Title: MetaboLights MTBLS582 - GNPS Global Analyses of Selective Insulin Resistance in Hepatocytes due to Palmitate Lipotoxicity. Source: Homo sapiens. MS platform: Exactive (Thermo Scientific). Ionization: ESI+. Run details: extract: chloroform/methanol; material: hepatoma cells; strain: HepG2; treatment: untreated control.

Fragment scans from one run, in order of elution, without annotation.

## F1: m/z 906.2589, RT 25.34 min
#mz,rel. int.
91.0578,45
158.9647,26
167.0555,35
225.0429,26
226.9515,100
239.0950,52
285.0106,27
299.0619,50
308.2947,31
355.0686,30
359.0277,60
362.9251,28
418.9950,10
429.0873,20
654.6180,22
655.6149,12
778.6067,20
779.6086,19

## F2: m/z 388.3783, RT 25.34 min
#mz,rel. int.
89.0603,100
116.9683,76
130.8280,5
133.0857,66
152.9888,5
177.1120,21
195.0363,61
232.8752,5
302.0393,5
365.7602,5

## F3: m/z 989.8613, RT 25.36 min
#mz,rel. int.
689.5947,65
705.5907,26
989.8605,100

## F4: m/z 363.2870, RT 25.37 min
#mz,rel. int.
90.9772,100
158.9640,46
226.9510,4
363.2867,51

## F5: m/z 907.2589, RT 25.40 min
#mz,rel. int.
90.9772,7
91.0579,16
158.9639,11
167.0554,13
225.0437,9
226.9515,37
239.0946,17
285.0089,8
299.0623,13
300.0613,7
307.3105,45
308.2945,100
325.3210,38
355.0697,11
359.0285,21
360.0284,10
362.9249,7
589.5671,32

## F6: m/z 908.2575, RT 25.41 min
#mz,rel. int.
91.0580,7
167.0556,6
225.0424,4
239.0946,6
299.0607,6
300.0626,3
307.3106,44
308.2942,100
309.2985,10
325.3210,46
326.3237,6
359.0269,7
360.0288,4
361.0256,3
589.5665,25
590.5687,8

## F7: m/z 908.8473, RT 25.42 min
#mz,rel. int.
91.0579,24
167.0551,17
225.0430,9
239.0948,17
299.0601,15
300.0623,9
301.0598,8
307.3102,44
308.2921,100
309.2980,57
325.3212,45
326.3243,27
355.0689,12
359.0282,21
360.0284,14
361.0271,16
589.5673,16
590.5678,34

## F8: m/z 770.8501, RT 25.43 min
#mz,rel. int.
90.9772,20
158.9640,37
184.0733,3
226.9514,100
362.9277,10

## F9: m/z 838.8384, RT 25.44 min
#mz,rel. int.
90.9773,21
158.9642,24
226.9513,100
294.9377,7
362.9262,21
430.9133,10
655.6205,19
779.6080,9

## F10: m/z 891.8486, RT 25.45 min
#mz,rel. int.
307.3106,34
308.2947,100
309.3262,32
310.3101,90
325.3213,38
327.3367,34
589.5651,3
591.5825,30

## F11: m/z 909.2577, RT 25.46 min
#mz,rel. int.
91.0579,40
167.0555,20
225.0431,15
239.0950,30
240.0952,12
285.0083,13
299.0616,17
300.0617,13
307.3102,54
308.2912,100
309.2979,73
325.3208,50
326.3240,34
359.0278,23
360.0280,23
361.0246,22
589.5652,14
590.5690,40

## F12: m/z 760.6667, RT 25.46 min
#mz,rel. int.
80.9485,4
86.0968,6
90.9771,13
91.0581,5
158.9517,3
158.9637,18
167.0556,5
184.0732,100
216.9223,36
226.9512,53
250.0712,3
299.0604,12
300.0608,3
301.0576,5
352.8955,5
384.3267,24
401.3545,11
444.1312,3

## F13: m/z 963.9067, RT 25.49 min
#mz,rel. int.
100.1126,32
364.3573,24
381.3837,100
645.6286,90
662.5436,7
663.5451,8

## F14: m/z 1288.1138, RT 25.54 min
#mz,rel. int.
687.5814,16
688.5806,24
705.5894,92
705.7078,3
706.5926,100
987.8538,12
988.8470,56

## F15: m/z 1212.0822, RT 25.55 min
#mz,rel. int.
611.5481,60
616.5657,5
617.5681,7
618.5731,4
629.5593,9
911.8132,35
1212.0806,100

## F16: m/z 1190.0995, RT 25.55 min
#mz,rel. int.
307.3103,36
308.2945,100
325.3209,45
589.5659,43

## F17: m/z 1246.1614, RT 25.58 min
#mz,rel. int.
100.1126,34
117.1390,3
226.9501,4
364.3571,24
381.3835,100
645.6286,89

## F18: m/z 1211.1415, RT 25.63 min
#mz,rel. int.
83.9445,3
132.0300,3
227.7837,3
347.3978,3
507.4297,4
587.8563,3
611.5402,4
616.5638,98
617.5665,100
629.5585,16
1189.1167,3

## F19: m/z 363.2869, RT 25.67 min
#mz,rel. int.
90.9772,100
158.9640,43
226.9513,4
321.2399,3
363.2866,45

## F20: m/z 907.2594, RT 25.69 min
#mz,rel. int.
91.0580,22
158.9641,8
167.0555,13
225.0431,10
226.9510,38
239.0948,20
285.0084,8
299.0612,15
300.0620,7
307.3106,45
308.2946,100
325.3212,41
355.0687,14
356.0693,9
359.0280,23
360.0286,12
362.9256,12
589.5670,35

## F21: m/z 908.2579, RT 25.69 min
#mz,rel. int.
91.0580,7
167.0554,6
225.0436,3
226.9516,3
239.0953,6
299.0619,6
307.3105,44
308.2939,100
309.2979,13
325.3210,45
326.3241,6
355.0700,3
359.0260,7
361.0265,4
589.5658,27
590.5720,8

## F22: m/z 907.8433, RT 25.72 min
#mz,rel. int.
91.0580,8
167.0551,6
225.0422,4
226.9513,3
239.0949,7
240.0955,3
285.0099,3
299.0614,7
307.3105,44
308.2944,100
325.3211,45
355.0692,4
359.0288,8
360.0274,4
589.5654,34

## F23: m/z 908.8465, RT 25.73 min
#mz,rel. int.
91.0580,15
167.0553,9
225.0428,4
239.0937,11
299.0616,8
300.0638,3
307.3100,44
308.2917,100
309.2980,57
325.3215,47
326.3252,26
356.0705,3
359.0282,9
360.0280,7
361.0258,10
589.5642,17
590.5703,36

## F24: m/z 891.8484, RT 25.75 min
#mz,rel. int.
307.3105,41
308.2946,100
309.3263,19
310.3102,47
325.3211,41
327.3369,19
589.5663,9
591.5831,14

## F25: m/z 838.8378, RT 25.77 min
#mz,rel. int.
90.9772,22
92.1047,3
158.9639,30
226.9513,100
362.9281,21
430.9124,4
655.6201,4

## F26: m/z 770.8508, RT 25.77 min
#mz,rel. int.
90.9772,23
158.9640,36
226.9513,100
294.9384,6
362.9252,10

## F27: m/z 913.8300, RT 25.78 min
#mz,rel. int.
613.5636,27
629.5584,65
913.8293,100

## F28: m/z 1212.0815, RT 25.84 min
#mz,rel. int.
611.5475,13
629.5586,68
911.8134,21
1212.0809,100

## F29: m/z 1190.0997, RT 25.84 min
#mz,rel. int.
307.3106,43
308.2946,100
325.3212,43
589.5660,39

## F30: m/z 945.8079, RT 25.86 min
#mz,rel. int.
123.9550,1
137.8984,1
170.0848,1
226.8714,2
226.9512,7
265.9626,2
323.2556,3
381.3833,2
645.5424,20
661.5359,15
745.2048,2
945.8089,100

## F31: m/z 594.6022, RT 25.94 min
#mz,rel. int.
310.3099,100
311.3176,11
328.3195,16

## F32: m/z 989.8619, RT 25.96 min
#mz,rel. int.
689.5945,25
705.5899,68
989.8611,100

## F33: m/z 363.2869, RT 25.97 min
#mz,rel. int.
90.9772,100
158.9640,44
226.9518,4
321.2392,5
363.2867,52

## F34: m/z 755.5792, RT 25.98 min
#mz,rel. int.
159.9639,4
189.0165,5
225.2023,4
290.9509,5
301.1433,11
365.3030,42
388.1870,5
413.2656,100
474.5093,5
545.3212,5
549.7352,5
755.5821,6

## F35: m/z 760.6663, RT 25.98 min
#mz,rel. int.
80.9484,5
86.0972,7
90.9774,7
125.0000,3
155.1432,3
158.9644,19
167.0550,4
184.0733,100
216.9223,31
226.9513,61
239.0918,3
301.0592,5
304.7858,4
352.8975,8
384.3253,32
401.3508,8
459.1231,4

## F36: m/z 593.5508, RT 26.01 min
#mz,rel. int.
309.3262,23
310.3102,100
327.3366,18

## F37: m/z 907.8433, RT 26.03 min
#mz,rel. int.
226.9514,4
307.3106,40
308.2946,100
325.3211,45
589.5666,31

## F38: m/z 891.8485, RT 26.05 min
#mz,rel. int.
307.3107,37
308.2946,100
310.3102,8
325.3212,36
589.5665,19

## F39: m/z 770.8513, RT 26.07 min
#mz,rel. int.
90.9772,25
158.9641,35
184.0723,12
226.9513,100
362.9246,11

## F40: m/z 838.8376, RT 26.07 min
#mz,rel. int.
90.9772,18
158.9637,23
226.9510,100
294.9385,4
362.9264,21
430.9139,7
655.6235,6

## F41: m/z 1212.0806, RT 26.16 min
#mz,rel. int.
90.9777,2
146.1239,2
197.1042,2
285.1536,2
427.0107,2
598.9891,2
611.5527,18
629.5590,51
766.2935,2
911.8062,21
1055.9076,2
1212.0802,100

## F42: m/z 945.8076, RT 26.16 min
#mz,rel. int.
92.1112,6
226.9509,3
265.9641,3
323.2563,3
645.5455,19
661.5338,11
703.9923,2
945.8082,100

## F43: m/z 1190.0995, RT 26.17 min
#mz,rel. int.
307.3105,43
308.2944,100
325.3209,44
589.5654,39

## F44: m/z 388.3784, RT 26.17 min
#mz,rel. int.
89.0603,100
116.9682,76
127.9880,6
131.9964,6
133.0859,69
149.8898,6
177.1122,22
195.0362,56
247.7653,6
357.8605,6
371.2261,11

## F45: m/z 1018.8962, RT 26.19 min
#mz,rel. int.
90.9390,3
92.1127,6
522.8101,4
717.6230,24
718.6298,72
1018.8942,100

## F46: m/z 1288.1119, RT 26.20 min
#mz,rel. int.
148.0185,3
153.0629,3
200.9520,3
226.9501,4
475.3965,4
525.6816,4
687.5754,24
705.5924,52
733.6928,4
761.8364,4
787.8940,4
952.6022,4
987.8434,27
1076.7869,5
1288.1088,100

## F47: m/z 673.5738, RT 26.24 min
#mz,rel. int.
105.0706,4
129.9875,10
160.0760,3
226.9509,3
265.9625,13
343.0905,3
441.7176,3
486.1541,4
605.9120,4
614.4160,4
623.5690,3
650.9967,3
673.5652,100

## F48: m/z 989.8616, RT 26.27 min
#mz,rel. int.
689.5941,32
705.5899,59
989.8605,100

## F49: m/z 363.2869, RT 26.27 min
#mz,rel. int.
90.9772,100
158.9640,43
226.9513,5
321.2401,3
363.2868,50

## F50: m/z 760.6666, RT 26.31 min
#mz,rel. int.
81.0707,4
86.0972,8
90.9772,18
91.9887,3
125.0001,5
158.9640,30
167.0561,4
184.0733,100
216.9227,43
226.9514,58
231.0524,3
299.0623,8
352.8952,5
384.3236,29
401.3531,7
496.2357,4
562.1010,4
644.3243,4

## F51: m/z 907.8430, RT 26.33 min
#mz,rel. int.
307.3105,40
308.2946,100
325.3213,39
589.5665,30

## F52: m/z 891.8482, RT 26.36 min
#mz,rel. int.
307.3108,40
308.2946,100
309.3261,7
310.3105,20
325.3210,37
327.3363,8
589.5662,19
591.5823,6

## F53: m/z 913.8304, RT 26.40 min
#mz,rel. int.
613.5634,22
629.5580,66
913.8297,100

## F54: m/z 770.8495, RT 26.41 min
#mz,rel. int.
90.9772,23
158.9639,32
184.0733,5
226.9513,100
362.9263,10

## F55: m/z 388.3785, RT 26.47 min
#mz,rel. int.
89.0603,94
116.9683,100
133.0858,68
134.9780,6
152.9891,9
177.1120,9
184.9854,6
195.0360,86
288.1557,5
306.2244,5
371.2269,5
381.9503,4

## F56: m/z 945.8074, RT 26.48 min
#mz,rel. int.
76.9863,2
100.1125,3
119.9732,3
146.8212,3
226.9515,6
265.9635,5
323.2550,4
339.2896,4
430.4035,3
645.5450,22
661.5373,15
767.4084,3
945.8094,100

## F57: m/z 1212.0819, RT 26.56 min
#mz,rel. int.
122.0800,3
577.7645,3
611.5465,17
629.5587,53
911.8100,20
1050.8787,4
1212.0796,100

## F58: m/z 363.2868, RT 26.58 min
#mz,rel. int.
90.9772,100
158.9640,46
226.9508,5
321.2399,3
363.2866,51

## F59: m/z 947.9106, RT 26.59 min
#mz,rel. int.
100.1125,49
117.1388,5
364.3570,25
366.3715,6
381.3839,100
383.3992,32
645.6274,45
647.6461,29

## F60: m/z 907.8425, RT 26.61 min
#mz,rel. int.
226.9509,3
247.2427,4
265.2522,7
307.3106,42
308.2946,100
325.3210,38
589.5663,30

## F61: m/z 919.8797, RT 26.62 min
#mz,rel. int.
90.9771,6
100.1127,4
158.9644,7
200.9527,3
226.9518,12
307.3097,36
308.2593,4
308.2947,100
325.3204,33
336.3265,12
337.3578,26
338.3409,94
355.3672,36
381.3809,6
521.6782,3
619.6079,30
857.3971,4
905.5922,4

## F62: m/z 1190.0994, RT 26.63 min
#mz,rel. int.
170.9913,3
208.9208,3
307.3107,46
308.2942,100
325.3203,36
453.2089,4
589.5671,39
700.0312,4
1183.4835,4

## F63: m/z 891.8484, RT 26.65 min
#mz,rel. int.
307.3106,39
308.2946,100
309.3267,9
310.3101,27
325.3210,41
327.3369,9
589.5652,18
591.5838,7

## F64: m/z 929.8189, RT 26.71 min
#mz,rel. int.
323.2556,5
605.5109,11
629.5571,59
929.8200,100

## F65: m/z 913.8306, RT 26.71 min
#mz,rel. int.
613.5636,26
629.5584,62
913.8293,100

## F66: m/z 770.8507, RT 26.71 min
#mz,rel. int.
90.9772,20
92.1112,3
158.9640,35
226.9514,100
294.9375,4
362.9253,10

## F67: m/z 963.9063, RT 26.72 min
#mz,rel. int.
100.1125,33
117.1386,3
364.3577,23
381.3835,100
645.6290,83
662.5386,8
663.5472,9

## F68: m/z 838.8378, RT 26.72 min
#mz,rel. int.
90.9771,16
158.9641,26
226.9513,100
294.9388,6
362.9260,22
430.9124,8

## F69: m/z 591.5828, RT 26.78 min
#mz,rel. int.
89.0603,5
133.0855,12
307.3102,19
308.2944,100
309.3262,19
310.3096,100
325.3204,6
327.3367,16
341.3461,4

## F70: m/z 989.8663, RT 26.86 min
#mz,rel. int.
365.3021,40
647.5582,34
689.5944,35
705.5891,54
989.8611,100

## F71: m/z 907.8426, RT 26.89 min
#mz,rel. int.
226.9508,3
307.3105,40
308.2944,100
325.3210,43
589.5662,29

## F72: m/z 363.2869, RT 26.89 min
#mz,rel. int.
90.9772,100
158.9639,42
226.9513,5
363.2866,50

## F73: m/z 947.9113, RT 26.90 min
#mz,rel. int.
100.1125,45
117.1387,4
202.1388,3
221.0623,4
364.3567,20
366.3717,4
381.3828,100
383.3990,27
543.7536,4
645.6283,60
647.5483,6
647.6439,45
706.4904,4

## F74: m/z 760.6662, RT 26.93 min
#mz,rel. int.
80.9487,5
86.0969,10
90.9771,26
92.1042,10
105.0705,4
125.0011,4
158.9637,28
184.0732,100
216.9229,47
226.9510,71
299.0621,9
300.0607,5
301.0572,5
352.8937,12
359.0280,5
384.3273,30
401.3531,16
448.8513,5
